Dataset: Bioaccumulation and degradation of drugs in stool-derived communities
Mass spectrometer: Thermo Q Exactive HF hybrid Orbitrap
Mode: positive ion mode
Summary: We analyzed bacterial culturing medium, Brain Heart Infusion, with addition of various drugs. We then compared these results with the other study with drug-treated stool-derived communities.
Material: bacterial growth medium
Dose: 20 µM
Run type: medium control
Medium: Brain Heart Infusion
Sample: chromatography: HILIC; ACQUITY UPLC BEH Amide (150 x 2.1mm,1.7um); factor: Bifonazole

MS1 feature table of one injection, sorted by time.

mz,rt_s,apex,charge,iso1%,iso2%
723.4398,148,3.6e5,-,-,-
411.2605,149,4.1e6,1,23,-
286.1762,149,4.1e6,1,15,-
378.2025,149,3.7e6,1,21,-
130.0864,149,3.1e6,-,-,-
181.0972,149,3.1e6,1,12,-
472.2768,149,2.1e6,1,22,-
86.0605,149,2.0e6,-,-,-
187.1078,149,1.8e6,-,-,-
546.2927,149,1.5e6,1,39,-
373.2446,149,1.5e6,-,-,-
449.2398,149,1.4e6,-,-,-
84.0812,149,1.3e6,-,-,-
367.1502,149,1.3e6,-,-,-
365.1920,149,1.1e6,-,-,-
470.2975,149,1.1e6,1,27,-
415.2554,149,7.5e5,-,-,-
158.0813,149,7.5e5,-,-,-
263.1717,149,7.2e5,-,-,-
218.1025,149,7.2e5,-,-,-
176.0918,149,5.6e5,-,-,-
447.2272,149,5.6e5,-,-,-
385.2086,149,4.6e5,-,-,-
118.5974,149,4.5e5,-,-,-
226.0822,149,4.2e5,-,-,-
368.2296,149,4.2e5,-,-,-
254.1137,149,4.1e5,-,-,-
397.2451,149,3.9e5,-,-,-
147.0895,149,3.7e5,-,-,-
699.4134,149,3.7e5,-,-,-
167.0816,149,3.6e5,-,-,-
238.1076,149,3.6e5,-,-,-
226.1186,149,3.2e5,-,-,-
659.3404,149,3.4e6,1,43,8
686.3988,149,3.3e6,1,38,7
245.1609,149,2.4e6,1,13,-
780.3908,149,2.3e6,1,44,-
245.1498,149,1.7e6,-,-,-
681.3218,149,1.5e6,-,-,-
262.1187,149,1.4e6,-,-,-
245.1246,149,1.4e6,-,-,-
310.1742,149,1.4e6,-,-,-
354.2003,149,1.3e6,-,-,-
141.0660,149,1.2e6,-,-,-
328.1394,149,1.2e6,1,17,-
102.1280,149,1.0e6,-,-,-
122.0636,149,1.0e6,-,-,-
183.1129,149,9.1e5,-,-,-
224.1759,149,8.8e5,-,-,-
568.2748,149,8.5e5,-,-,-
156.0769,149,7.8e5,-,-,-
620.2718,149,7.4e5,-,-,-
446.2614,149,5.8e5,-,-,-
105.0372,149,5.3e5,-,-,-
316.1506,149,5.0e5,-,-,-
720.3902,149,4.4e5,-,-,-
74.9306,149,4.3e5,-,-,-
506.2982,149,3.6e5,-,-,-
322.1749,149,3.6e5,-,-,-
201.1368,149,3.4e5,-,-,-
539.2826,149,3.4e5,-,-,-
312.1919,149,3.4e5,-,-,-
225.1212,150,3.5e6,1,9,-
551.3000,150,1.9e6,2,61,-
243.1341,150,1.6e6,-,-,-
89.0713,150,9.0e5,-,-,-
562.2909,150,8.2e5,2,76,-
134.1128,150,7.2e5,-,-,-
136.0619,150,4.0e5,-,-,-
588.3037,150,4.0e5,-,-,-
573.2818,150,1.6e6,2,54,-
708.3811,150,1.5e6,1,47,-
222.1214,150,1.2e6,-,-,-
181.0584,150,8.2e5,-,-,-
194.0224,150,4.3e5,-,-,-
247.1031,150,1.5e6,1,9,-
525.2670,150,1.2e6,-,-,-
315.0904,150,1.2e6,-,-,-
730.3621,150,1.1e6,-,-,-
641.2696,150,8.4e5,2,63,-
350.1213,150,8.1e5,-,-,-
259.1031,150,7.9e5,-,-,-
245.0897,150,7.0e5,-,-,-
709.2565,150,5.7e5,-,-,-
675.2631,150,5.5e5,2,55,-
165.0135,150,5.5e5,-,-,-
798.3513,150,3.8e5,-,-,-
300.9880,150,3.6e5,-,-,-
245.0509,151,3.0e6,-,-,-
313.0383,151,2.0e6,1,12,-
381.0259,151,1.6e6,-,-,-
607.2755,151,1.3e6,2,67,-
547.2489,151,1.3e6,1,26,-
267.0718,151,6.9e5,-,-,-
770.8511,151,6.9e5,-,-,-
449.0134,151,5.8e5,-,-,-
201.0871,151,5.6e5,-,-,-
383.0778,151,5.6e5,-,-,-
703.3037,151,4.7e5,1,37,-
236.1122,151,4.3e5,-,-,-
335.0591,151,3.9e5,-,-,-
327.0904,151,3.9e5,-,-,-
331.2077,151,3.5e5,-,-,-
725.2856,151,3.4e5,-,-,-
517.0009,151,3.3e5,-,-,-
362.0200,151,3.3e6,1,10,-
294.0325,151,2.1e6,1,10,-
87.0443,151,1.8e6,-,-,-
702.8637,151,1.0e6,-,-,-
430.0074,151,9.1e5,-,-,-
838.8384,151,7.3e5,-,-,-
215.1268,151,6.4e5,-,-,-
569.2311,151,6.0e5,-,-,-
773.9368,151,5.9e5,-,-,-
497.9948,151,4.7e5,-,-,-
498.9014,152,4.3e6,1,10,-
501.9876,152,3.2e6,1,9,-
566.8889,152,2.3e6,1,13,-
634.8762,152,1.5e6,-,-,-
301.1108,152,1.5e6,-,-,-
569.9747,152,1.4e6,-,-,-
170.1004,152,1.1e6,-,-,-
136.0758,152,1.1e6,-,-,-
637.9621,152,1.1e6,-,-,-
165.0547,152,9.9e5,-,-,-
505.0733,152,9.4e5,-,-,-
437.0859,152,9.4e5,-,-,-
369.0987,152,8.6e5,-,-,-
705.9500,152,6.4e5,-,-,-
573.0609,152,5.7e5,-,-,-
841.9237,152,3.4e5,-,-,-
185.1148,152,2.2e6,1,9,-
176.0658,152,9.6e5,-,-,-
132.0033,152,6.2e5,-,-,-
206.0400,152,5.8e5,-,-,-
105.0426,152,5.7e5,-,-,-
203.0766,152,5.5e5,-,-,-
274.0273,152,5.2e5,-,-,-
413.0886,152,3.8e5,-,-,-
342.0151,152,3.7e5,-,-,-
146.1176,152,4.2e6,1,7,-
70.0656,152,4.1e6,-,-,-
126.1366,152,3.2e6,-,-,-
433.2424,152,1.9e6,-,-,-
236.0716,152,1.6e6,-,-,-
369.0623,152,1.5e6,-,-,-
399.2350,152,8.6e5,-,-,-
313.0748,152,7.0e5,-,-,-
555.2448,152,7.0e5,-,-,-
80.1314,152,6.5e5,-,-,-
345.1009,152,6.3e5,-,-,-
424.2169,152,5.0e5,-,-,-
218.1518,152,4.6e5,-,-,-
517.0374,152,3.7e5,-,-,-
449.0493,152,3.6e5,-,-,-
523.2115,152,3.5e5,-,-,-
541.1682,152,3.5e5,-,-,-
577.2268,152,3.4e5,-,-,-
351.9973,152,3.3e5,-,-,-
148.0345,153,3.3e6,-,-,-
228.0220,153,2.9e6,-,-,-
301.0748,153,2.9e6,-,-,-
377.9762,153,2.7e6,-,-,-
499.1777,153,2.4e6,1,19,-
296.0094,153,2.1e6,-,-,-
445.9635,153,1.7e6,-,-,-
497.2045,153,1.7e6,1,27,-
255.1317,153,1.5e6,-,-,-
216.0220,153,1.4e6,-,-,-
180.0744,153,1.3e6,-,-,-
521.1598,153,1.3e6,1,19,-
277.1135,153,1.1e6,-,-,-
513.9513,153,9.4e5,-,-,-
249.0847,153,9.2e5,-,-,-
376.1868,153,9.1e5,-,-,-
263.0978,153,8.2e5,-,-,-
363.9969,153,8.1e5,-,-,-
491.2497,153,8.0e5,-,-,-
330.1401,153,7.3e5,-,-,-
437.0495,153,7.1e5,-,-,-
519.1863,153,7.0e5,-,-,-
296.1582,153,6.9e5,-,-,-
394.1587,153,6.6e5,-,-,-
275.0614,153,6.4e5,-,-,-
284.0095,153,6.0e5,-,-,-
104.0658,153,5.8e5,-,-,-
381.0622,153,5.7e5,-,-,-
331.0855,153,5.6e5,-,-,-
589.1464,153,5.5e5,-,-,-
398.1279,153,5.1e5,-,-,-
513.2321,153,4.9e5,-,-,-
581.9382,153,4.9e5,-,-,-
528.3031,153,4.6e5,-,-,-
212.1088,153,4.6e5,-,-,-
402.1244,153,4.5e5,-,-,-
338.1190,153,4.3e5,-,-,-
373.1591,153,4.1e5,-,-,-
446.1975,153,3.9e5,-,-,-
649.9256,153,3.7e5,-,-,-
300.1919,153,3.5e5,-,-,-
